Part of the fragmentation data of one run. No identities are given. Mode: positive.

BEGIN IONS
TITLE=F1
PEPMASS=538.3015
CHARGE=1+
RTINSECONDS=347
218.1808 7
218.1553 12
74.0970 100
57.0707 10
END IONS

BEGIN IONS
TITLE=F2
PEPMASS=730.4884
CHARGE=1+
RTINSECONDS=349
630.4828 5
348.3025 4
218.2640 7
185.1592 17
183.1625 84
147.1856 14
133.1321 4
121.9500 4
74.0970 100
60.0646 4
END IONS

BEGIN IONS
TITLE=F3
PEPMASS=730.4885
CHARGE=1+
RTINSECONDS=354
626.4172 3
303.3264 3
253.0904 3
218.2750 16
185.1588 19
183.1622 88
147.1853 16
145.8233 3
74.0970 100
END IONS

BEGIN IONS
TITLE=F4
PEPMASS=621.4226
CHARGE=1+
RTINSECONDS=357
303.3304 5
217.9491 11
217.9234 5
185.1596 16
183.1621 53
147.1853 9
74.0970 100
63.0707 3
52.9422 3
END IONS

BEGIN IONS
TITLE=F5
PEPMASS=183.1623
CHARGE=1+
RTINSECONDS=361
168.0933 2
159.9698 4
159.9456 4
155.9750 4
155.0858 4
141.9589 3
131.9746 8
127.0156 2
113.9640 17
98.9846 11
97.9692 2
74.0970 100
72.9379 5
57.0706 9
56.9429 3
END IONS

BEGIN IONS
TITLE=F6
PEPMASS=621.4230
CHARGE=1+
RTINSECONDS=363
303.3398 4
218.2075 7
218.1827 5
185.1592 15
183.1624 57
147.1857 9
74.0971 100
57.0706 4
END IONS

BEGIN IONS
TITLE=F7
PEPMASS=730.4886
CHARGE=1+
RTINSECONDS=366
666.8431 5
515.3806 4
452.2447 4
303.3219 6
300.3702 4
185.1594 13
183.1623 78
164.0736 4
147.1853 11
75.0590 4
74.0971 100
END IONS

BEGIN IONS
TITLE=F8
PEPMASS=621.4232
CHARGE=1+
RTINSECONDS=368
515.5522 3
348.3811 3
309.3228 3
218.1824 14
192.0404 2
185.1586 12
183.1626 49
147.1859 10
129.9528 3
74.0971 100
71.9661 3
END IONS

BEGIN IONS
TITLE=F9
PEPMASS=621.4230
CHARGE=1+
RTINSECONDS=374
362.1748 3
223.2094 3
221.7595 7
185.1600 13
183.1623 54
147.1854 13
74.0971 100
63.0790 3
END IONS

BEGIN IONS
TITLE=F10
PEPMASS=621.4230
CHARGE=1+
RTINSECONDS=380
222.1547 5
191.8891 3
185.1595 13
183.1624 47
147.1857 12
93.9547 3
92.0896 3
74.0971 100
END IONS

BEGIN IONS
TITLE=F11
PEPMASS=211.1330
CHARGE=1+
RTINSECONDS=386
211.1315 90
193.1590 6
193.1222 13
165.1276 9
153.0910 76
151.1119 22
133.1015 6
125.0959 11
123.0807 100
111.0441 20
109.0653 7
107.0859 10
99.0443 5
95.0859 6
71.0498 22
69.0705 5
67.0552 5
END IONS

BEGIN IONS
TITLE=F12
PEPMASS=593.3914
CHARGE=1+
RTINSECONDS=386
303.3317 9
218.0181 12
217.9921 14
185.1592 10
183.1631 39
155.9245 4
147.1848 8
74.0971 100
END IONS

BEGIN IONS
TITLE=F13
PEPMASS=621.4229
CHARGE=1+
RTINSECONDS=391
569.4903 3
303.3203 4
277.0518 3
217.8894 13
207.0415 3
185.1591 14
183.1623 51
147.1858 10
74.0970 100
59.0767 3
57.0705 2
END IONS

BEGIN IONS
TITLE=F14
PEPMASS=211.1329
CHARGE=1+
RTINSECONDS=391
211.1315 86
193.1577 8
193.1213 10
183.1167 13
169.1007 10
155.0863 6
153.0911 76
151.1118 19
141.0912 7
137.0590 7
125.0962 19
123.1170 7
123.0808 100
119.0852 10
111.0442 25
99.0808 7
95.0860 10
87.9318 6
81.0702 8
71.0497 18
69.0703 8
69.0342 6
61.9929 6
END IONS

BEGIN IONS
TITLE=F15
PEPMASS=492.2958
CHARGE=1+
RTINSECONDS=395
303.3187 4
245.1433 4
217.9885 14
80.9967 3
74.0971 100
57.0706 11
END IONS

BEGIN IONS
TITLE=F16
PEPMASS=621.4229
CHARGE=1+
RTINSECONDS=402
616.1112 3
186.2115 2
185.1594 10
183.1624 58
165.1541 3
147.1858 11
74.0971 100
57.0707 3
END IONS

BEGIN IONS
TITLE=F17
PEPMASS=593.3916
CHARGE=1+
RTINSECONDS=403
467.1273 5
397.9094 6
303.3517 6
303.3183 12
185.1593 11
183.1624 45
171.9395 5
147.1841 5
95.0936 5
74.0970 100
END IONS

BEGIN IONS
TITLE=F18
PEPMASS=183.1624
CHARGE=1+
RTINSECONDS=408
159.9692 7
159.9456 5
155.9738 3
155.0860 2
141.9588 3
131.9743 11
113.9640 26
98.9845 3
97.9689 2
95.0860 2
90.9480 2
74.0970 100
72.9378 7
57.0706 9
56.9429 3
END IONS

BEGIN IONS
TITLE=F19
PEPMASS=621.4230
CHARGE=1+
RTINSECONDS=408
547.5731 2
411.6635 2
303.3416 4
303.3091 3
185.1590 11
183.1624 53
159.0223 2
147.1854 9
124.9024 2
74.0970 100
END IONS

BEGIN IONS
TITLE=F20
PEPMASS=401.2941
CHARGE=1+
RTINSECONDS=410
288.0077 12
287.0065 3
183.1629 15
147.1857 5
74.0971 100
END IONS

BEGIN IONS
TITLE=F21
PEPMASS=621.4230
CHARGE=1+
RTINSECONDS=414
303.3316 6
185.1600 13
183.1625 55
147.1856 10
74.0971 100
END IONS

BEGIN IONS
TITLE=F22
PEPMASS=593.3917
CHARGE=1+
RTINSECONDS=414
303.3249 7
218.2721 30
207.0265 5
185.1600 8
183.1626 46
147.1848 8
74.0970 100
55.0431 6
END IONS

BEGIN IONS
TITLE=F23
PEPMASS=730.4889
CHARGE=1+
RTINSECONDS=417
711.6324 3
654.9205 3
420.9639 3
403.2974 3
401.2987 3
292.2274 6
219.1202 10
185.1595 18
183.1623 89
147.1856 15
74.0971 100
65.0131 3
END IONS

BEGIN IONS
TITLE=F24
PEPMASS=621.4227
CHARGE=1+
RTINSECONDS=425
417.9224 2
185.1590 10
183.1623 45
147.1853 9
74.0970 100
END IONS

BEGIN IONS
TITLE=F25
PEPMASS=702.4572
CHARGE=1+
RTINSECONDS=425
185.1586 12
183.1621 71
147.1856 14
145.1127 6
74.0970 100
61.0318 6
END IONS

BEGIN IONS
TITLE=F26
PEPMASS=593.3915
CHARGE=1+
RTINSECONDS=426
593.3853 8
185.9816 5
185.1603 11
183.1622 39
147.1856 8
134.1661 7
118.1355 6
87.8819 5
74.0971 100
END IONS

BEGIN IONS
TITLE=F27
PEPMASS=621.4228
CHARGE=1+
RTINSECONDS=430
335.1454 3
303.3182 6
185.1593 14
183.1624 45
147.1862 8
143.0424 2
74.0971 100
END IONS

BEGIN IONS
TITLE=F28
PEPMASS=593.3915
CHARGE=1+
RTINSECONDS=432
461.8127 7
185.1597 10
183.1630 40
147.1853 7
111.8791 6
74.0971 100
58.9314 6
END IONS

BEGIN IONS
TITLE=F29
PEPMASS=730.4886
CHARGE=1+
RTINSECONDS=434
514.5256 3
303.3178 4
292.2297 6
217.7991 10
217.7733 6
185.1589 18
183.1624 85
147.1859 15
134.9408 3
74.0970 100
57.0708 3
END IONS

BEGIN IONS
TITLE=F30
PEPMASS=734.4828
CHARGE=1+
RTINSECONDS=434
622.8818 7
568.0059 6
185.1597 44
183.1628 47
147.1851 12
74.0970 100
END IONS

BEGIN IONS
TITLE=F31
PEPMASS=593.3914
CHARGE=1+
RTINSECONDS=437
340.7462 7
303.3174 12
273.0644 7
218.2597 32
183.1628 34
147.1866 9
74.0971 100
68.0895 7
53.0016 6
END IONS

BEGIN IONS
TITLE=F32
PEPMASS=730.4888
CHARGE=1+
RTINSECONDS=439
336.8295 3
303.3194 5
294.2248 4
292.2274 5
185.1591 17
183.1624 92
147.1856 15
126.0953 3
74.0970 100
60.8963 2
58.0092 2
END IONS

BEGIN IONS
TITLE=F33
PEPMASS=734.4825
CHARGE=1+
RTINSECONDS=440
401.2519 6
360.2085 7
303.3363 6
185.1595 43
185.0787 6
183.1624 45
153.0005 6
147.1856 15
74.0971 100
END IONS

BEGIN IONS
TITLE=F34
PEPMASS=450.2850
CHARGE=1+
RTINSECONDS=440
303.3347 8
217.6669 26
216.5283 4
78.7747 4
74.0970 100
57.0705 13
END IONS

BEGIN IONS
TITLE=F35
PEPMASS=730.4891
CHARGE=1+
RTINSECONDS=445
592.5519 2
401.2951 3
302.8499 2
292.2293 6
185.1595 18
183.1625 84
147.1858 15
124.8965 2
121.9605 2
89.8811 2
86.8693 2
74.0971 100
END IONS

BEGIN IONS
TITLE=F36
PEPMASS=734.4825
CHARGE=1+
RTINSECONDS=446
652.9878 6
222.1234 11
185.1597 40
183.1621 40
153.0672 5
152.1059 7
147.1852 13
74.0971 100
END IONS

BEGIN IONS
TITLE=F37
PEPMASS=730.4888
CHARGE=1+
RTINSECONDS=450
620.3409 3
552.5840 2
537.7371 2
417.0191 3
401.2971 3
384.8170 3
372.0721 2
303.3136 3
292.2284 6
276.2188 2
272.1191 3
214.7886 2
185.1599 16
183.1624 96
147.1855 16
74.0971 100
END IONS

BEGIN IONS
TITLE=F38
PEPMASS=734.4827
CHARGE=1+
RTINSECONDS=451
526.2853 6
185.1593 45
183.1625 50
147.1862 15
74.0970 100
END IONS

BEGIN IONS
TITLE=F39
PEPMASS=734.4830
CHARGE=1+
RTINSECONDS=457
449.3456 6
222.8377 11
185.1592 41
183.1623 49
169.1147 6
147.1859 11
74.0971 100
74.0336 5
END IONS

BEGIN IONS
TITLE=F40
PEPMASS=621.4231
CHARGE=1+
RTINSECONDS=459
303.3347 3
295.9676 2
185.1590 11
183.1625 48
147.1860 10
74.0971 100
END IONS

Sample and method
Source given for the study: environmental samples
MS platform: Q Exactive HF
Preparation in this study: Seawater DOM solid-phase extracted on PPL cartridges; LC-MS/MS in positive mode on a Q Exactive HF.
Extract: PPL solid-phase extraction
Material: seawater dissolved organic matter
Setting: incubation experiment E2
Method: LC-MS/MS positive mode, Q Exactive HF
Project: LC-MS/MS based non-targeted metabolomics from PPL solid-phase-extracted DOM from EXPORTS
